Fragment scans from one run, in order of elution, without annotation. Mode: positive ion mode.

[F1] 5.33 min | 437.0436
{"peak_list": [[119.0919, 53], [159.9955, 76], [197.0218, 53], [197.0553, 73], [198.9541, 56], [259.0923, 60], [277.0721, 59], [303.1112, 100], [316.3773, 63], [322.3633, 63], [337.0456, 57], [375.0140, 57], [406.7141, 59], [432.0838, 56]]}

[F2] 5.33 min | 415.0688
{"peak_list": [[103.0519, 5], [104.0623, 6], [107.0838, 13], [111.0438, 7], [117.0711, 11], [118.9356, 4], [119.0857, 100], [121.0897, 4], [134.0678, 6], [135.0051, 4], [135.0795, 8], [136.0872, 3], [299.1688, 3], [331.2283, 4]]}

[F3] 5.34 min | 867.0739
{"peak_list": [[437.1964, 3], [453.0041, 3], [453.1664, 100], [454.1701, 20], [455.1644, 12], [456.1681, 4]]}

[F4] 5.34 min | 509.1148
{"peak_list": [[119.0847, 75], [120.0931, 39], [135.0763, 43], [178.1721, 43], [184.1267, 42], [226.1189, 67], [255.1494, 39], [261.0863, 41], [286.1867, 53], [342.2357, 42], [354.0405, 52], [355.0374, 42], [437.2345, 100], [470.2535, 43]]}

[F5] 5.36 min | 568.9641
{"peak_list": [[146.0244, 34], [184.0628, 37], [218.0965, 100], [242.0372, 35], [252.0564, 50], [253.0628, 32], [264.0575, 63], [270.0322, 25], [307.0618, 27], [411.0884, 81], [412.0912, 31], [413.0858, 24], [454.0943, 63], [456.0927, 26]]}

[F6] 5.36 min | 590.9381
{"peak_list": [[146.0248, 5], [241.0170, 7], [266.0566, 6], [283.0689, 6], [292.0568, 6], [294.0822, 4], [338.0747, 100], [339.0767, 22], [411.0889, 8], [454.0938, 12], [456.0866, 5], [494.0837, 15], [495.0926, 5], [496.0863, 8]]}

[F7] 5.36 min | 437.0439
{"peak_list": [[134.8917, 68], [161.0141, 69], [171.0609, 55], [214.0846, 45], [252.0616, 48], [254.0592, 63], [259.1058, 63], [274.1346, 47], [283.2079, 45], [295.2538, 43], [302.2057, 51], [303.1198, 100], [304.1290, 41], [329.2281, 47]]}

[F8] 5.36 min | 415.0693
{"peak_list": [[99.0447, 8], [105.0740, 12], [107.0850, 15], [115.0649, 10], [116.0662, 8], [117.0711, 8], [119.0858, 100], [120.0874, 30], [135.0790, 16], [147.1264, 7], [287.9907, 7], [309.0602, 9], [345.0616, 7], [370.0048, 7]]}

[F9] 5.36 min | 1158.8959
{"peak_list": [[338.0742, 14], [454.0919, 5], [494.0818, 3], [591.1382, 100], [592.1432, 42], [593.1384, 40], [594.1363, 8]]}

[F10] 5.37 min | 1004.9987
{"peak_list": [[133.0787, 9], [174.0649, 10], [184.0699, 10], [249.0528, 9], [336.2092, 9], [338.0775, 52], [339.0751, 14], [437.1876, 57], [564.7255, 9], [591.1371, 100], [591.9831, 9], [592.1447, 70], [593.1327, 41], [594.1320, 22]]}

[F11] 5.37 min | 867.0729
{"peak_list": [[270.0344, 11], [305.0425, 11], [329.1487, 14], [434.1007, 16], [450.2673, 13], [453.0801, 12], [453.1674, 100], [454.0979, 14], [454.1693, 23], [454.3562, 12], [455.1685, 14], [456.1567, 13], [613.1356, 12], [625.1037, 17]]}

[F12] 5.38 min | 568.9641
{"peak_list": [[146.0233, 40], [184.0628, 37], [218.0962, 100], [242.0376, 34], [252.0574, 40], [253.0650, 37], [264.0580, 59], [270.0321, 27], [307.0635, 37], [411.0885, 57], [412.0934, 26], [413.0887, 29], [454.0936, 50], [456.0917, 21]]}

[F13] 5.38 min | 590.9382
{"peak_list": [[218.0976, 6], [241.0193, 8], [253.0634, 7], [264.0533, 6], [283.0657, 6], [338.0743, 100], [339.0778, 29], [372.0484, 5], [411.0882, 6], [454.0938, 7], [455.0964, 7], [456.0852, 7], [494.0839, 15], [495.0910, 7]]}

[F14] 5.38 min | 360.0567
{"peak_list": [[186.0560, 66], [200.1077, 42], [212.0705, 38], [213.0791, 37], [215.0550, 46], [216.0637, 43], [229.0674, 81], [230.0808, 100], [233.1447, 58], [242.0822, 45], [243.0904, 57], [258.1472, 54], [300.1575, 84], [301.1601, 52]]}

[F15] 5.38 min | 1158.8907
{"peak_list": [[200.9834, 14], [226.9487, 12], [338.0725, 48], [339.0804, 32], [456.0894, 16], [476.9932, 12], [479.4218, 13], [494.1095, 13], [512.0633, 12], [591.1409, 100], [592.1415, 61], [593.1334, 77], [594.1396, 41], [855.9540, 15]]}

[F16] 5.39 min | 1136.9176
{"peak_list": [[204.9786, 22], [236.9570, 18], [253.0737, 21], [411.0893, 18], [426.0967, 18], [454.0951, 100], [454.1699, 21], [455.0966, 44], [456.0846, 53], [456.0898, 46], [457.0917, 18], [571.1766, 21], [593.1329, 25], [621.2250, 25]]}

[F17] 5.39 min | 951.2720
{"peak_list": [[268.1278, 7], [295.0488, 8], [303.1266, 8], [326.7305, 11], [436.7465, 7], [437.1342, 8], [437.1906, 100], [438.1950, 38], [537.3887, 12], [538.3995, 11], [612.7024, 8], [613.1015, 10], [615.1064, 7], [711.1056, 8]]}

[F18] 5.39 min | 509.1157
{"peak_list": [[159.0918, 52], [184.0975, 48], [185.1030, 47], [210.1109, 57], [255.1517, 58], [271.1312, 53], [305.1227, 53], [323.1429, 48], [325.1531, 47], [326.1839, 49], [344.1899, 47], [399.1596, 45], [437.2255, 91], [438.2311, 100]]}

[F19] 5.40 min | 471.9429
{"peak_list": [[146.0241, 40], [217.0905, 41], [218.0953, 100], [242.0371, 17], [252.0516, 40], [253.0662, 29], [255.0608, 16], [264.0573, 46], [271.0331, 17], [292.0512, 24], [293.0565, 16], [312.1620, 17], [411.0892, 33], [413.0935, 18]]}

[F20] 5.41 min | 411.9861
{"peak_list": [[204.0651, 23], [227.0930, 35], [242.0872, 24], [243.0867, 23], [243.1397, 24], [244.0509, 28], [268.0925, 29], [284.1646, 55], [302.1278, 43], [303.1168, 23], [310.1703, 23], [312.1586, 100], [352.1042, 28], [353.1072, 27]]}

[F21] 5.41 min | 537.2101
{"peak_list": [[193.0556, 90], [217.0802, 77], [268.1280, 90], [291.0779, 58], [312.1578, 65], [327.9514, 67], [331.2178, 65], [341.0625, 75], [368.1127, 95], [369.2094, 72], [370.1929, 100], [374.2401, 65], [380.8801, 60], [481.1581, 73]]}

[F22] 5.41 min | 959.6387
{"peak_list": [[107.9684, 20], [128.9601, 21], [129.9928, 18], [302.1323, 100], [303.1326, 44], [304.1271, 48], [348.1573, 25], [350.1383, 21], [390.1461, 69], [391.1427, 32], [392.1606, 42], [392.2040, 21], [412.1302, 27], [424.0381, 19]]}

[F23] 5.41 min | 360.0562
{"peak_list": [[120.0801, 81], [140.9122, 81], [148.0358, 70], [158.0981, 81], [169.0859, 100], [190.0564, 76], [204.0651, 86], [213.0814, 75], [226.0742, 76], [230.0758, 95], [230.1533, 81], [258.0677, 75], [289.1677, 79], [300.1581, 73]]}

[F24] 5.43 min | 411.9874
{"peak_list": [[214.0863, 24], [215.0905, 11], [228.1016, 15], [231.0427, 12], [232.0508, 15], [234.0507, 10], [241.0729, 10], [242.0799, 22], [268.0916, 17], [284.1641, 22], [303.1320, 17], [304.1226, 11], [312.1583, 100], [313.1627, 12]]}

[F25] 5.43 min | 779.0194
{"peak_list": [[232.0516, 5], [302.1306, 100], [303.1336, 17], [304.1274, 26], [305.1240, 6], [348.1351, 13], [349.1361, 4], [350.1318, 4], [390.1470, 54], [391.1487, 11], [392.1441, 14]]}

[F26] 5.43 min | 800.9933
{"peak_list": [[284.1621, 5], [302.1266, 17], [304.1219, 4], [310.1793, 9], [312.1591, 50], [313.1625, 9], [352.1059, 16], [353.1134, 7], [354.1012, 11], [354.1717, 11], [412.1278, 100], [413.1295, 21], [414.1237, 34], [415.1258, 7]]}

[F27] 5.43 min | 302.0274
{"peak_list": [[154.0600, 25], [168.0789, 55], [169.8397, 29], [206.0346, 47], [217.0265, 28], [230.0329, 34], [231.0449, 41], [232.0497, 49], [233.0405, 53], [244.0493, 58], [246.0520, 31], [258.0682, 100], [260.0684, 44], [286.0958, 29]]}

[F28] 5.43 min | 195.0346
{"peak_list": [[95.0453, 10], [96.0745, 40], [111.0234, 41], [121.0295, 100], [139.0412, 43], [144.9043, 40], [149.0644, 45], [156.9638, 63], [168.8245, 11], [171.1886, 31], [192.0640, 37]]}

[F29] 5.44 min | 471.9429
{"peak_list": [[112.8871, 32], [146.0215, 36], [217.0948, 42], [218.0957, 53], [219.1003, 61], [229.0884, 35], [252.0566, 100], [264.0560, 34], [271.0295, 38], [313.1677, 40], [353.1139, 33], [412.0799, 34], [413.0928, 42], [454.1061, 31]]}

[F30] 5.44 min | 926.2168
{"peak_list": [[310.1799, 17], [311.1983, 11], [312.1556, 36], [352.1071, 13], [354.1677, 18], [412.1245, 100], [413.1277, 19], [414.1252, 19], [415.1303, 12], [537.3932, 30], [789.9785, 11], [922.0115, 27], [923.0116, 35], [923.9984, 15]]}

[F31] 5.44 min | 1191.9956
{"peak_list": [[303.1373, 4], [310.1859, 9], [312.1575, 5], [324.1100, 3], [352.1074, 5], [354.1054, 4], [354.1682, 11], [355.1774, 5], [412.1258, 100], [413.1277, 42], [414.1249, 22], [415.1308, 11]]}

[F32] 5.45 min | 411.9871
{"peak_list": [[214.0864, 36], [228.0969, 20], [231.0453, 20], [232.0511, 18], [240.1043, 14], [258.0671, 16], [268.0960, 14], [284.1631, 23], [285.1667, 17], [302.1298, 32], [304.1267, 15], [312.1575, 100], [313.1625, 16], [352.1054, 16]]}

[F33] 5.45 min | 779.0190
{"peak_list": [[232.0525, 4], [233.0609, 3], [234.0493, 3], [302.1297, 100], [303.1333, 14], [304.1278, 29], [305.1220, 10], [348.1351, 18], [349.1340, 4], [350.1325, 5], [390.1457, 54], [391.1496, 11], [392.1416, 20]]}

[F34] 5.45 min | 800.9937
{"peak_list": [[302.1239, 28], [304.1300, 8], [312.1577, 33], [313.1600, 7], [324.0985, 8], [352.1111, 19], [354.1701, 11], [376.1493, 7], [410.3235, 8], [412.1270, 100], [413.1303, 14], [414.1217, 37], [415.1274, 9], [537.3819, 7]]}

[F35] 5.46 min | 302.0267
{"peak_list": [[118.0710, 49], [152.8936, 47], [168.0778, 55], [169.0916, 44], [181.0768, 44], [193.0193, 44], [195.0932, 40], [230.0422, 100], [231.0413, 41], [232.0476, 40], [234.0448, 45], [258.0669, 68], [260.0612, 42], [260.0837, 43]]}

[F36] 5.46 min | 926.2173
{"peak_list": [[310.1833, 27], [312.1599, 34], [313.1573, 21], [353.1039, 16], [412.0401, 15], [412.1271, 100], [413.1327, 27], [414.1257, 55], [537.3918, 73], [538.3947, 52], [790.9808, 18], [922.0163, 53], [923.0137, 49], [924.0245, 15]]}

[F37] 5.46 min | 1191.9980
{"peak_list": [[309.1300, 22], [310.1734, 30], [312.1606, 23], [352.1055, 25], [352.1267, 25], [412.1283, 100], [413.1273, 28], [414.1248, 76], [415.1239, 28], [601.8773, 25], [740.1507, 26], [943.9824, 21], [963.0647, 21], [1038.2681, 22]]}

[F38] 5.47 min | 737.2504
{"peak_list": [[109.9772, 100], [128.9554, 70], [193.0470, 100], [197.1138, 68], [263.2290, 70], [307.1944, 93], [396.9910, 79], [412.1302, 98], [436.0641, 68], [472.1972, 73], [484.4502, 95], [538.3864, 89], [539.4046, 84], [682.9939, 75]]}

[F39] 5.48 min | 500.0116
{"peak_list": [[206.8347, 44], [262.1097, 44], [319.2688, 49], [324.0485, 48], [329.0547, 44], [342.0463, 45], [358.1035, 44], [370.0871, 51], [414.9431, 45], [430.1706, 58], [431.1804, 49], [432.1713, 47], [485.1588, 55], [487.1534, 100]]}

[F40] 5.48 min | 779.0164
{"peak_list": [[158.1503, 29], [175.0404, 29], [232.0469, 29], [242.0884, 31], [265.1020, 31], [302.1356, 100], [303.1312, 45], [304.1242, 46], [390.1425, 80], [392.1431, 58], [392.1757, 32], [439.9796, 31], [561.7401, 35], [775.2820, 46]]}

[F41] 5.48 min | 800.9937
{"peak_list": [[128.8763, 43], [151.8838, 49], [164.9216, 35], [254.9894, 53], [302.1329, 36], [312.1589, 49], [313.1426, 36], [326.0757, 35], [390.1760, 49], [412.1234, 100], [449.1739, 40], [450.1826, 48], [537.3986, 41], [591.1202, 46]]}

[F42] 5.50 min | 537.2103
{"peak_list": [[100.9273, 66], [105.0454, 66], [159.9224, 66], [164.9856, 70], [196.0479, 98], [197.0245, 100], [309.8654, 75], [322.0559, 98], [326.8130, 77], [347.0758, 68], [361.1535, 64], [372.2170, 75], [401.2137, 64], [421.1204, 72]]}

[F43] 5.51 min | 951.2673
{"peak_list": [[274.0456, 18], [283.0170, 20], [404.8937, 19], [423.1936, 17], [437.1867, 100], [438.1882, 37], [518.1293, 17], [538.4114, 21], [539.4210, 18], [590.7140, 21], [620.1039, 20], [909.0471, 17], [918.5771, 20], [934.8447, 17]]}

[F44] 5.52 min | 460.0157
{"peak_list": [[121.0667, 100], [205.0383, 60], [230.9840, 53], [250.1784, 58], [273.0055, 52], [304.0075, 68], [312.9948, 53], [328.0555, 61], [342.2391, 57], [351.0880, 53], [389.1939, 62], [432.1083, 60], [451.9835, 65], [456.0801, 65]]}

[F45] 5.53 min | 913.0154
{"peak_list": [[226.9530, 33], [307.3794, 45], [362.9409, 32], [406.1201, 36], [456.0929, 33], [460.1953, 40], [461.1949, 33], [476.1451, 100], [478.1277, 36], [675.7580, 46], [676.2698, 39], [676.7563, 33], [691.7617, 70], [692.2839, 48]]}

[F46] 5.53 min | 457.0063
{"peak_list": [[121.0663, 91], [180.0124, 62], [187.0576, 52], [200.0672, 53], [213.0201, 62], [281.0383, 60], [300.0264, 100], [301.1064, 57], [309.2805, 67], [331.0941, 69], [362.0504, 54], [394.1015, 53], [404.1037, 62], [404.1371, 53]]}

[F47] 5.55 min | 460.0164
{"peak_list": [[105.0678, 52], [120.9604, 59], [121.0663, 100], [148.0815, 60], [170.0564, 59], [205.0503, 53], [236.0722, 66], [253.8877, 55], [275.0203, 55], [321.0393, 53], [335.0605, 52], [371.1386, 52], [399.1273, 57], [404.1110, 67]]}

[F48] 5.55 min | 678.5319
{"peak_list": [[121.0659, 25], [122.0713, 7], [241.1754, 33], [242.1740, 12], [420.0753, 8], [429.1345, 6], [438.0874, 9], [460.1140, 7], [460.1716, 100], [461.1740, 27], [462.1742, 6], [476.1376, 10], [494.1391, 6], [676.2668, 6]]}

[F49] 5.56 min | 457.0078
{"peak_list": [[121.0632, 100], [222.0400, 20], [261.0153, 21], [279.0190, 23], [289.0724, 23], [292.0307, 22], [303.0246, 27], [336.0363, 25], [357.6745, 26], [362.1109, 26], [376.0550, 21], [398.3205, 21], [404.1034, 33], [420.0753, 21]]}

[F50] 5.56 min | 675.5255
{"peak_list": [[121.0652, 54], [241.1776, 59], [375.0984, 11], [401.0936, 15], [408.0770, 8], [410.0942, 11], [429.1311, 10], [438.0826, 13], [439.1888, 9], [440.1120, 8], [457.6687, 12], [460.1712, 100], [461.1759, 19], [476.1397, 9]]}

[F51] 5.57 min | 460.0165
{"peak_list": [[121.0672, 84], [178.0286, 80], [184.0159, 100], [247.0355, 82], [288.0549, 100], [288.9981, 76], [292.0614, 85], [295.1033, 84], [321.0317, 84], [342.2061, 75], [404.1292, 85], [422.1176, 82], [431.1160, 84], [455.6638, 76]]}

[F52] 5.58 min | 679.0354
{"peak_list": [[121.0689, 43], [122.0684, 30], [241.1760, 53], [242.1866, 25], [431.1408, 26], [438.1885, 35], [460.1704, 100], [461.1748, 40], [466.2007, 23], [480.2454, 23], [495.1433, 26], [496.1685, 23], [506.1353, 25], [675.4317, 28]]}

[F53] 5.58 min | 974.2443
{"peak_list": [[274.9393, 3], [537.3931, 100], [538.3951, 36], [539.1266, 5], [539.3964, 15], [540.3733, 5]]}

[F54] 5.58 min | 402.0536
{"peak_list": [[186.0531, 45], [186.0979, 43], [212.0692, 94], [212.1438, 39], [226.0845, 40], [229.0671, 41], [230.0803, 40], [233.1425, 82], [283.1565, 76], [284.1640, 100], [300.1581, 40], [328.1541, 64], [342.1659, 93], [360.1730, 43]]}

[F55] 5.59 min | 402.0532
{"peak_list": [[156.0808, 37], [170.0974, 48], [184.0761, 36], [212.0700, 100], [213.0777, 37], [226.0867, 55], [229.0708, 57], [230.0813, 72], [233.1426, 54], [243.0858, 48], [283.1567, 75], [284.1613, 93], [300.1596, 56], [342.1682, 70]]}

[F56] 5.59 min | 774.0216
{"peak_list": [[175.9607, 13], [225.9483, 9], [226.9456, 10], [256.0649, 9], [335.2174, 9], [336.9579, 12], [337.0140, 9], [337.1042, 100], [338.1051, 11], [338.2085, 10], [443.1878, 11], [460.1955, 12], [482.1360, 9], [689.0884, 9]]}

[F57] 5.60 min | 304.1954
{"peak_list": [[106.9737, 5], [131.0500, 46], [132.8607, 18], [149.0617, 47], [190.9842, 44], [205.0555, 61], [212.2319, 100], [213.2613, 46]]}

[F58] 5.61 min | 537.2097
{"peak_list": [[133.0672, 75], [156.9837, 87], [247.0591, 79], [275.2132, 87], [284.1196, 100], [284.9119, 90], [307.0132, 96], [361.8914, 77], [370.1962, 85], [377.8829, 71], [399.1155, 77], [417.0175, 75], [450.1785, 90], [460.1654, 96]]}

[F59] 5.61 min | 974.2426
{"peak_list": [[350.9874, 5], [358.6992, 5], [369.2012, 5], [401.0263, 5], [437.1860, 5], [521.3917, 5], [522.6149, 6], [535.1443, 7], [537.3896, 100], [538.3991, 41], [539.4022, 12], [692.0745, 5], [949.1016, 6], [972.6932, 5]]}

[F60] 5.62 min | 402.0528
{"peak_list": [[188.0661, 42], [190.0515, 49], [208.9468, 44], [212.0694, 100], [230.0865, 63], [233.1419, 95], [240.0613, 41], [244.0994, 47], [258.0816, 48], [273.1732, 44], [283.1777, 41], [284.1062, 44], [284.1548, 62], [342.1617, 58]]}

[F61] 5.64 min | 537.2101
{"peak_list": [[201.0820, 94], [209.0994, 100], [216.9890, 72], [296.9490, 87], [320.1907, 74], [344.0457, 77], [344.1380, 74], [350.0969, 74], [354.8610, 75], [366.1673, 72], [371.1350, 75], [401.2177, 77], [407.1837, 87], [419.1297, 75]]}

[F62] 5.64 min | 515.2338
{"peak_list": [[105.0026, 57], [115.0222, 38], [143.0156, 100], [161.0267, 44], [166.0816, 28], [200.0250, 33], [239.1279, 31], [283.9352, 40], [300.9960, 33], [306.0410, 33], [358.1228, 31], [371.1657, 32], [452.9531, 56], [513.3383, 41]]}

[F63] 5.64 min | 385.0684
{"peak_list": [[143.0892, 53], [158.0804, 65], [160.0458, 48], [170.1147, 51], [197.0925, 100], [201.2316, 56], [205.1067, 59], [208.1249, 52], [211.1101, 59], [239.1040, 51], [253.1147, 49], [295.1614, 56], [297.1754, 58], [358.2291, 51]]}

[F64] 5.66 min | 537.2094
{"peak_list": [[234.9089, 97], [242.0361, 76], [253.1054, 69], [288.0754, 63], [327.1877, 69], [343.1348, 74], [360.8703, 63], [375.1953, 73], [407.3126, 92], [408.9974, 71], [409.8270, 66], [432.7462, 61], [441.1833, 100], [469.2831, 90]]}

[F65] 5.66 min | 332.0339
{"peak_list": [[95.0919, 53], [117.9112, 56], [129.0573, 49], [131.0824, 56], [158.0630, 53], [185.1355, 51], [189.0745, 84], [190.0830, 95], [202.0492, 100], [214.0586, 56], [216.0707, 60], [216.1001, 90], [233.1369, 95], [286.1532, 58]]}

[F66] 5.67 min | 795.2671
{"peak_list": [[201.0144, 73], [221.0243, 87], [240.0615, 100], [279.1599, 73], [285.9647, 85], [353.1537, 83], [365.2123, 100], [391.2072, 92], [412.8503, 79], [499.1704, 87], [613.0178, 81], [625.1801, 94], [736.2906, 75], [790.0269, 79]]}

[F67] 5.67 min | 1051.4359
{"peak_list": [[150.9827, 12], [199.9520, 12], [226.9517, 14], [237.1931, 12], [368.2347, 12], [374.1629, 11], [395.4386, 13], [398.9370, 14], [493.7513, 14], [537.3925, 100], [538.3955, 41], [538.5182, 14], [539.3981, 40], [892.6863, 14]]}

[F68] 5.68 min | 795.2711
{"peak_list": [[276.0230, 100], [277.8778, 69], [301.2208, 76], [310.8896, 95], [320.8502, 68], [343.1274, 76], [349.1557, 63], [353.8722, 66], [471.1173, 75], [473.7778, 68], [537.3976, 64], [539.3823, 73], [644.7032, 86], [787.1375, 66]]}

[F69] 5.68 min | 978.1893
{"peak_list": [[126.0699, 5], [220.9385, 5], [243.1334, 4], [280.0652, 6], [344.9548, 5], [369.1863, 4], [396.1157, 5], [533.3256, 6], [537.3933, 100], [538.3973, 49], [539.3875, 13], [664.9781, 5], [703.0193, 5], [822.9659, 5]]}

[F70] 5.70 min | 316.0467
{"peak_list": [[125.0196, 40], [144.0838, 48], [144.9643, 40], [148.9427, 51], [149.0885, 48], [155.0746, 58], [157.0911, 41], [162.9724, 34], [187.0632, 54], [200.0759, 100], [217.1681, 60], [221.0598, 37], [233.1339, 43], [233.1551, 48]]}

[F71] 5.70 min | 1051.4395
{"peak_list": [[300.9717, 13], [343.1414, 12], [423.3497, 12], [507.4889, 14], [517.5456, 10], [537.2443, 10], [537.3907, 100], [538.3965, 34], [539.3985, 15], [604.4687, 13], [609.1066, 10], [668.3749, 11], [814.9578, 12], [879.7111, 10]]}

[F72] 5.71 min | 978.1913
{"peak_list": [[107.9663, 7], [311.1107, 7], [327.0473, 7], [342.1991, 7], [343.1127, 6], [365.0450, 7], [432.4275, 8], [466.1302, 9], [516.0751, 6], [537.2766, 8], [537.3934, 100], [538.3932, 40], [539.3993, 15], [741.7500, 8]]}

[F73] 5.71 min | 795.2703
{"peak_list": [[214.0528, 74], [250.1756, 74], [310.8791, 82], [311.1318, 60], [343.1307, 75], [351.2190, 61], [351.8534, 61], [409.8431, 82], [418.8286, 74], [441.2963, 58], [487.7991, 58], [654.4221, 100], [733.2211, 65], [778.6008, 70]]}

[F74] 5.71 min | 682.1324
{"peak_list": [[105.0598, 37], [105.0725, 45], [112.0738, 100], [132.0820, 40], [156.9540, 40], [191.1164, 38], [236.1354, 43], [240.0924, 43], [243.1555, 40], [302.1853, 40], [326.1913, 52], [340.1478, 47], [347.2097, 64], [582.3112, 56]]}

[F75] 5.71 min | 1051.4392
{"peak_list": [[135.0098, 12], [274.9528, 9], [329.0768, 7], [408.4462, 8], [449.0017, 7], [508.1034, 8], [537.3946, 100], [538.3936, 34], [539.3881, 7], [607.8302, 8], [681.0875, 8], [752.2703, 8], [753.9854, 8], [791.7790, 8]]}

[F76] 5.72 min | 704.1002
{"peak_list": [[149.0715, 29], [215.8035, 27], [265.1057, 28], [284.1133, 23], [296.8568, 22], [334.1487, 32], [342.9247, 25], [439.2070, 35], [455.1996, 22], [480.0895, 23], [604.2832, 100], [605.2814, 42], [606.2706, 23], [645.9825, 22]]}

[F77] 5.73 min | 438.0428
{"peak_list": [[109.0655, 36], [121.0660, 100], [122.0699, 35], [128.0734, 18], [135.0838, 21], [137.0667, 29], [149.0473, 19], [159.1182, 21], [171.1054, 18], [182.2332, 23], [189.0174, 20], [205.0471, 22], [374.3132, 21], [380.3753, 19]]}

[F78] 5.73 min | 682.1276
{"peak_list": [[105.0671, 100], [112.0788, 78], [165.1034, 41], [182.1302, 71], [226.1460, 46], [239.0912, 50], [243.1366, 42], [314.1654, 53], [334.8972, 43], [347.2027, 69], [419.3258, 43], [534.3132, 49], [582.3199, 50], [680.4824, 49]]}

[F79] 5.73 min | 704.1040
{"peak_list": [[156.9889, 26], [213.1075, 28], [311.1143, 31], [330.1393, 27], [372.1100, 31], [400.7440, 29], [430.1006, 29], [457.2225, 27], [593.1069, 27], [602.7917, 32], [604.2914, 100], [605.2940, 38], [606.2885, 26], [680.8747, 27]]}

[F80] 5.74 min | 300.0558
{"peak_list": [[142.0651, 51], [157.1012, 46], [172.0349, 69], [173.0516, 100], [182.1177, 46], [184.0756, 84], [186.0560, 84], [186.1335, 45], [211.0786, 51], [228.0615, 50], [229.0837, 52], [230.0756, 54], [233.1400, 47], [256.0925, 48]]}

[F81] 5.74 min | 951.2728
{"peak_list": [[107.9622, 17], [128.9466, 19], [135.0029, 18], [437.1937, 72], [438.1900, 42], [439.2016, 31], [482.2239, 19], [521.8607, 23], [537.0276, 19], [537.3939, 100], [538.3946, 30], [664.3780, 19], [712.7311, 19], [754.9969, 18]]}

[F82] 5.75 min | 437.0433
{"peak_list": [[109.0672, 18], [121.0154, 26], [121.0643, 100], [136.0710, 19], [137.0316, 20], [137.0584, 33], [178.0889, 22], [189.0557, 19], [205.0432, 35], [245.0448, 18], [251.0266, 18], [278.0139, 21], [369.1596, 18], [414.1900, 18]]}

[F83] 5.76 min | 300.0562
{"peak_list": [[131.0733, 40], [143.0655, 41], [156.0800, 38], [163.0578, 46], [172.1174, 38], [175.0663, 42], [184.0739, 60], [186.0521, 42], [190.0513, 57], [211.0742, 45], [229.0705, 50], [235.0126, 42], [242.0834, 79], [256.1001, 100]]}

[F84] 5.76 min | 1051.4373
{"peak_list": [[135.0075, 7], [242.7364, 7], [295.1993, 6], [357.8181, 8], [369.1825, 7], [369.2086, 7], [400.1106, 10], [505.9478, 7], [537.3926, 100], [538.3986, 53], [539.3970, 15], [547.8417, 8], [679.0529, 6], [835.3045, 7]]}

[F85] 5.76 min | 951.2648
{"peak_list": [[164.9193, 23], [368.8881, 20], [371.1699, 19], [373.8896, 21], [388.9510, 19], [414.1981, 21], [435.1786, 23], [437.1934, 55], [438.3101, 33], [502.1675, 19], [537.3978, 100], [538.3864, 30], [674.4448, 23], [703.8956, 21]]}

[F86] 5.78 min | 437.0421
{"peak_list": [[97.1073, 36], [112.0723, 29], [121.0661, 100], [204.0394, 23], [205.0443, 27], [226.0591, 24], [261.1089, 32], [273.9767, 33], [274.0656, 24], [289.0660, 23], [315.1466, 32], [382.1324, 27], [393.3081, 23], [395.8937, 29]]}

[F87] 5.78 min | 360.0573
{"peak_list": [[131.0739, 49], [144.0862, 41], [188.0680, 56], [189.0720, 44], [231.0822, 41], [240.1006, 53], [257.1331, 44], [273.1471, 45], [284.1667, 44], [298.1772, 100], [299.1825, 50], [300.1577, 47], [318.1691, 60], [341.4225, 44]]}

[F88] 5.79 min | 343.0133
{"peak_list": [[145.0098, 39], [161.1708, 39], [170.0914, 34], [190.0832, 29], [199.0665, 30], [213.0813, 26], [227.1004, 31], [229.1006, 35], [230.1501, 30], [240.1046, 31], [255.1200, 58], [258.1458, 33], [284.1590, 100], [285.1642, 50]]}

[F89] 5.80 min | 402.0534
{"peak_list": [[212.0685, 100], [213.0783, 28], [214.0867, 40], [226.0869, 46], [229.0734, 37], [230.0797, 25], [244.0945, 27], [283.1542, 92], [284.1609, 64], [300.1582, 64], [328.1512, 39], [342.1677, 79], [358.1245, 34], [360.1804, 34]]}

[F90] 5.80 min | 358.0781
{"peak_list": [[213.0766, 13], [214.0865, 12], [227.0910, 17], [228.0995, 17], [229.1042, 14], [240.1004, 19], [254.1179, 31], [268.0916, 11], [269.1391, 10], [282.1493, 10], [284.1636, 19], [298.1794, 100], [299.1820, 15], [312.1597, 15]]}

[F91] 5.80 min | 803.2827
{"peak_list": [[168.9224, 5], [173.0237, 4], [234.9296, 5], [289.1476, 7], [328.1848, 5], [365.1277, 5], [400.2370, 5], [402.1776, 5], [477.0790, 4], [489.2054, 6], [537.3923, 100], [538.3986, 34], [539.3976, 18], [790.0026, 4]]}

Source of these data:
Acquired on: maXis
Study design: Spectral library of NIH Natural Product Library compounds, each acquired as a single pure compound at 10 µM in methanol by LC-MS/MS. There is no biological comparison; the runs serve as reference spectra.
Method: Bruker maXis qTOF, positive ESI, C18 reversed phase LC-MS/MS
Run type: standard
Title: NIH Natural Products Library
Repository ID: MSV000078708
